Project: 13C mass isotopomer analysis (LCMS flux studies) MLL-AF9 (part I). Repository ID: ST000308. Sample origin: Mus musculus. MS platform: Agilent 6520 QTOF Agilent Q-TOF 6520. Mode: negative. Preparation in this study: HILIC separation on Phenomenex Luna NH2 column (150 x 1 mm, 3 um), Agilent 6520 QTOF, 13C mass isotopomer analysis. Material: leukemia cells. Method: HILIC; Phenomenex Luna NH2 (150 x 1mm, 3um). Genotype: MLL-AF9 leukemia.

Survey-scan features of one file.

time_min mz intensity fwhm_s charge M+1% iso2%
1.19 658.580 1.9e3 8 - - -
1.19 652.544 1.7e3 34 - - -
1.28 345.090 2.5e3 31 - - -
1.29 230.985 1.4e3 46 - - -
1.31 259.923 1.4e3 11 - - -
1.33 657.528 2.3e3 59 - - -
1.34 660.547 2.7e3 45 - - -
1.36 465.154 5.2e3 51 - - -
1.36 830.288 1.6e3 75 - - -
1.38 676.494 2.0e3 56 - - -
1.38 822.624 1.6e3 33 - - -
1.39 703.522 1.7e3 24 - - -
1.39 359.117 1.5e3 43 - - -
1.41 634.505 1.6e3 73 - - -
1.43 261.054 1.5e3 6 - - -
1.44 630.498 4.1e3 53 - - -
1.44 652.541 2.7e3 18 1 66 -
1.44 466.156 2.1e3 7 - - -
1.44 790.592 1.5e3 28 - - -
1.44 655.536 1.5e3 45 - - -
1.44 407.155 1.5e3 64 - - -
1.46 599.527 2.5e3 25 - - -
1.46 445.132 2.2e3 12 - - -
1.46 670.599 1.6e3 64 - - -
1.48 465.158 5.4e3 18 - - -
1.48 726.542 2.2e3 25 1 66 -
1.48 662.540 1.2e3 54 - - -
1.49 677.534 3.3e3 74 1 55 88
1.49 289.058 2.5e3 44 - - -
1.49 658.573 2.2e3 18 - - -
1.49 733.573 1.7e3 66 - - -
1.49 627.539 1.4e3 23 - - -
1.51 671.269 3.8e3 5 - - -
1.51 808.582 2.1e3 66 - - -
1.51 654.551 2.0e3 57 - - -
1.51 389.307 1.7e3 74 - - -
1.51 673.267 1.6e3 4 - - -
1.51 778.574 1.4e3 10 1 47 -
1.53 473.215 6.0e3 6 - - -
1.53 431.298 2.0e3 4 - - -
1.56 316.064 2.4e3 5 - - -
1.56 1166.554 1.4e3 4 - - -
1.58 195.810 2.2e3 13 - - -
1.58 217.027 2.0e3 6 - - -
1.58 290.069 1.8e3 8 - - -
1.58 391.122 1.7e3 13 - - -
1.58 416.150 1.6e3 9 - - -
1.58 318.070 1.5e3 6 - - -
1.58 251.031 1.5e3 45 - - -
1.58 458.213 1.4e3 9 - - -
1.59 261.055 3.8e3 9 1 19 41
1.59 390.128 3.6e3 8 - - -
1.59 389.121 3.6e3 12 - - -
1.59 215.032 3.5e3 9 - - -
1.59 330.080 3.5e3 12 - - -
1.59 195.031 3.0e3 9 - - -
1.59 425.091 2.7e3 9 - - -
1.59 304.065 2.3e3 8 - - -
1.59 450.104 2.1e3 7 - - -
1.59 373.126 1.5e3 7 - - -
1.59 433.170 1.5e3 7 - - -
1.59 297.028 1.4e3 7 - - -
1.59 459.196 1.4e3 12 - - -
1.61 330.917 5.6e3 9 1 26 -
1.61 333.103 2.4e3 7 - - -
1.61 134.893 2.4e3 16 - - -
1.61 374.138 1.8e3 8 - - -
1.61 365.030 1.5e3 4 - - -
1.61 663.345 1.5e3 14 - - -
1.63 329.091 4.4e3 11 - - -
1.63 257.923 3.9e3 10 - - -
1.63 288.066 3.2e3 11 - - -
1.63 317.094 3.2e3 9 - - -
1.63 487.279 2.9e3 16 - - -
1.63 160.840 2.8e3 11 - - -
1.63 303.076 2.7e3 7 - - -
1.63 431.173 2.6e3 11 - - -
1.63 503.267 2.5e3 17 - - -
1.63 260.917 2.4e3 9 - - -
1.63 415.172 1.7e3 14 - - -
1.63 545.280 1.7e3 11 - - -
1.63 198.952 1.5e3 12 - - -
1.64 208.933 4.5e3 9 - - -
1.64 306.073 4.2e3 10 - - -
1.64 312.908 3.8e3 7 - - -
1.64 259.920 3.1e3 10 - - -
1.64 119.031 2.7e3 8 - - -
1.64 501.259 2.5e3 20 - - -
1.64 648.279 2.4e3 7 - - -
1.64 162.838 2.4e3 11 - - -
1.64 529.282 2.3e3 18 - - -
1.64 276.930 2.3e3 11 - - -
1.64 232.924 2.3e3 9 - - -
1.64 486.248 2.2e3 18 - - -
1.64 580.258 2.2e3 10 - - -
1.64 372.133 2.2e3 8 - - -
1.64 260.920 2.1e3 10 - - -
1.64 652.218 2.0e3 9 - - -
1.64 489.269 1.8e3 8 - - -
1.64 513.287 1.8e3 11 - - -
